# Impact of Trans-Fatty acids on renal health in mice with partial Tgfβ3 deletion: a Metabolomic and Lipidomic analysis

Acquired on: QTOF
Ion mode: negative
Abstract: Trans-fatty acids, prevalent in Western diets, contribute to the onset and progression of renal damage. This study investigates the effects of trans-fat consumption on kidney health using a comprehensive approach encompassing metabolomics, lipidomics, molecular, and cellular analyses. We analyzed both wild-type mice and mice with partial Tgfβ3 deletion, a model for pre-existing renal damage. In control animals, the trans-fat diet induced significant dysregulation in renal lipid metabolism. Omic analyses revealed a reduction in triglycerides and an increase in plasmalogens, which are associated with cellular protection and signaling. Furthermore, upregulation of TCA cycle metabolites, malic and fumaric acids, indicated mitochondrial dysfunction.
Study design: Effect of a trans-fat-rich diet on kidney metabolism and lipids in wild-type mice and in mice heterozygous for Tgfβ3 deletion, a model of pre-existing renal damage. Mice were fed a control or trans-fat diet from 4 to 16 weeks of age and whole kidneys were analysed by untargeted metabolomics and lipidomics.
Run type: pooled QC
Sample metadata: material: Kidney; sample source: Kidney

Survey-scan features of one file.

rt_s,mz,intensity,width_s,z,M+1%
2007,576.862,1.5e3,19,-,-
2007,177.957,1.5e3,465,-,-
2007,1072.928,1.5e3,61,-,-
2007,188.945,1.4e3,41,-,-
2007,706.817,1.4e3,7,-,-
2007,588.821,1.0e3,5,-,-
2007,86.953,9.7e2,37,-,-
2007,602.792,9.0e2,5,-,-
2007,670.780,9.0e2,4,-,-
2008,372.901,3.6e3,8,-,-
2008,136.863,2.8e3,9,-,-
2008,450.845,2.8e3,7,-,-
2008,308.907,2.4e3,8,-,-
2008,70.999,2.4e3,9,-,-
2008,178.951,2.2e3,9,-,-
2008,586.819,2.0e3,8,-,-
2008,638.831,1.9e3,7,-,-
2008,276.896,1.7e3,8,-,-
2008,518.832,1.7e3,6,-,-
2008,486.882,1.6e3,4,-,-
2008,138.907,1.6e3,22,-,-
2008,554.869,1.6e3,5,-,-
2008,1122.925,1.2e3,58,-,-
2008,258.891,1.1e3,8,-,-
2008,616.837,9.7e2,4,-,-
2009,418.894,3.7e3,6,1,33
2009,180.901,3.7e3,11,-,-
2009,146.960,3.5e3,6,-,-
2009,322.887,3.0e3,9,-,-
2009,86.977,2.9e3,10,-,-
2009,502.858,2.8e3,7,-,-
2009,278.912,2.7e3,8,-,-
2009,176.955,2.5e3,7,-,-
2009,570.846,2.3e3,7,-,-
2009,122.932,2.1e3,17,-,-
2009,1004.958,1.7e3,61,-,-
2009,134.960,1.7e3,7,-,-
2009,256.894,1.6e3,9,-,-
2009,129.937,1.5e3,29,-,-
2009,182.897,1.5e3,28,-,-
2009,564.830,1.4e3,6,-,-
2009,232.891,1.3e3,10,-,-
2009,452.850,1.0e3,5,-,-
2009,436.871,9.1e2,5,-,-
2010,294.886,3.5e3,7,-,-
2010,305.922,3.5e3,5,-,-
2010,175.963,3.4e3,9,-,-
2010,90.905,2.8e3,11,-,-
2010,166.924,2.7e3,7,-,-
2010,983.991,2.7e3,56,-,-
2010,148.956,2.6e3,9,-,-
2010,94.917,2.3e3,25,-,-
2010,957.967,2.2e3,18,-,-
2010,437.815,1.9e3,26,-,-
2010,211.918,1.8e3,10,-,-
2010,956.960,1.5e3,71,-,-
2010,262.937,1.5e3,7,-,-
2010,187.941,1.4e3,36,-,-
2010,137.900,1.4e3,26,-,-
2010,421.841,1.4e3,4,-,-
2010,163.927,1.3e3,10,-,-
2010,114.949,1.3e3,7,-,-
2010,312.857,1.3e3,7,-,-
2010,1054.954,1.2e3,60,-,-
2010,197.891,1.2e3,13,-,-
2010,451.865,1.1e3,4,-,-
2010,1115.988,1.1e3,407,-,-
2010,468.830,1.1e3,5,-,-
2010,489.830,1.0e3,4,-,-
2010,466.825,9.5e2,7,-,-
2010,408.869,8.9e2,4,-,-
2011,88.970,3.8e3,14,-,-
2011,900.949,3.5e3,38,1,27
2011,217.861,3.1e3,80,-,-
2011,310.861,3.0e3,9,-,-
2011,170.871,2.7e3,16,-,-
2011,724.951,2.5e3,21,-,-
2011,1088.924,2.3e3,12,-,-
2011,674.954,2.2e3,18,-,-
2011,172.867,2.1e3,24,-,-
2011,131.951,1.7e3,38,-,-
2011,275.905,1.6e3,21,-,-
2011,213.916,1.6e3,16,-,-
2011,201.894,1.6e3,18,-,-
2011,243.890,1.5e3,13,-,-
2011,624.965,1.5e3,76,-,-
2011,1140.935,1.4e3,14,-,-
2011,706.961,1.4e3,69,-,-
2011,152.903,1.4e3,10,-,-
2011,296.882,1.3e3,6,-,-
2011,92.903,1.2e3,15,-,-
2011,208.936,1.2e3,6,-,-
2011,906.948,1.2e3,247,-,-
2011,248.968,1.2e3,8,-,-
2011,154.899,1.1e3,9,-,-
2011,259.933,1.1e3,6,-,-
2011,309.861,1.0e3,5,-,-
2011,157.931,1.0e3,12,-,-
2011,209.925,1.0e3,22,-,-
2011,184.922,1.0e3,13,-,-
2011,1138.919,9.9e2,7,-,-
2012,1038.926,3.8e3,11,1,26
2012,199.900,2.6e3,17,-,-
2012,874.943,2.1e3,63,-,-
2012,499.968,1.4e3,12,-,-
2012,191.860,1.3e3,9,-,-
2012,123.901,1.2e3,10,-,-
2012,124.889,1.1e3,12,-,-
2012,128.899,1.1e3,12,-,-
2012,952.947,1.0e3,21,-,-
2012,532.977,1.0e3,13,-,-
2012,99.946,9.2e2,10,-,-
2013,872.942,3.0e3,13,-,-
2013,622.959,3.0e3,9,-,-
2013,822.945,2.8e3,13,-,-
2013,690.965,2.8e3,7,-,-
2013,572.962,2.7e3,8,-,-
2013,754.977,2.6e3,10,-,-
2013,824.947,2.5e3,57,-,-
2013,578.968,2.4e3,9,-,-
2013,422.971,2.2e3,8,-,-
2013,258.982,2.0e3,12,-,-
2013,528.973,1.9e3,10,-,-
2013,1022.932,1.8e3,62,-,-
2013,247.879,1.7e3,7,-,-
2013,167.874,1.7e3,9,-,-
2013,728.959,1.6e3,11,-,-
2013,574.964,1.5e3,21,-,-
2013,294.990,1.3e3,7,-,-
2013,752.963,1.2e3,19,-,-
2013,283.855,1.2e3,7,-,-
2013,270.866,9.8e2,6,-,-
2014,890.951,3.9e3,9,1,23
2014,790.958,3.8e3,7,-,-
2014,378.981,3.7e3,7,-,-
2014,940.948,3.7e3,9,1,22
2014,840.954,3.7e3,9,-,-
2014,772.949,3.5e3,11,-,-
2014,722.952,3.4e3,8,-,-
2014,428.977,3.3e3,8,-,-
2014,740.960,3.3e3,7,-,-
2014,654.982,3.2e3,7,-,-
2014,172.991,3.1e3,9,-,-
2014,704.979,3.0e3,7,-,-
2014,672.955,2.9e3,10,-,-
2014,804.973,2.9e3,11,-,-
2014,1040.940,2.7e3,12,-,-
2014,854.969,2.7e3,15,-,-
2014,240.855,2.6e3,9,-,-
2014,640.967,2.6e3,5,-,-
2014,604.986,2.5e3,6,-,-
2014,472.968,2.5e3,7,-,-
2014,522.965,2.5e3,7,-,-
2014,244.985,2.4e3,11,-,-
2014,478.975,2.3e3,7,-,-
2014,972.935,2.3e3,18,-,-
2014,554.989,2.2e3,5,-,-
2014,187.862,2.2e3,10,-,-
2014,208.985,2.1e3,36,-,-
2014,628.965,2.0e3,9,-,-
2014,95.953,2.0e3,12,-,-
2014,678.962,1.9e3,8,-,-
2014,590.971,1.9e3,6,-,-
2014,372.975,1.8e3,4,-,-
2014,954.961,1.7e3,66,-,-
2014,248.886,1.7e3,11,-,-
2014,312.985,1.6e3,7,-,-
2014,889.939,1.6e3,16,-,-
2014,778.955,1.6e3,15,-,-
2014,203.889,1.5e3,12,-,-
2014,828.952,1.4e3,14,-,-
2014,540.974,1.4e3,4,-,-
2014,474.972,1.4e3,13,-,-
2014,473.284,1.2e3,12,-,-
2014,169.823,1.0e3,9,-,-
2015,394.976,3.9e3,9,-,-
2015,166.833,3.7e3,6,-,-
2015,205.841,3.3e3,10,-,-
2015,990.944,3.1e3,12,-,-
2015,505.821,2.9e3,4,-,-
2015,146.869,2.7e3,8,-,-
2015,455.824,2.7e3,4,-,-
2015,457.821,2.7e3,4,-,-
2015,296.990,2.6e3,7,-,-
2015,183.834,2.4e3,4,-,-
2015,122.894,2.3e3,13,-,-
2015,922.939,2.3e3,15,-,-
2015,193.816,2.2e3,5,-,-
2015,405.828,2.2e3,4,-,-
2015,507.818,2.2e3,5,-,-
2015,557.815,2.1e3,7,-,-
2015,139.007,2.1e3,10,-,-
2015,555.817,2.0e3,4,-,-
2015,277.822,1.9e3,6,-,-
2015,605.814,1.9e3,4,-,-
2015,607.811,1.8e3,4,-,-
2015,366.920,1.6e3,8,-,-
2015,655.812,1.6e3,6,-,-
2015,441.941,1.5e3,5,-,-
2015,189.860,1.4e3,8,-,-
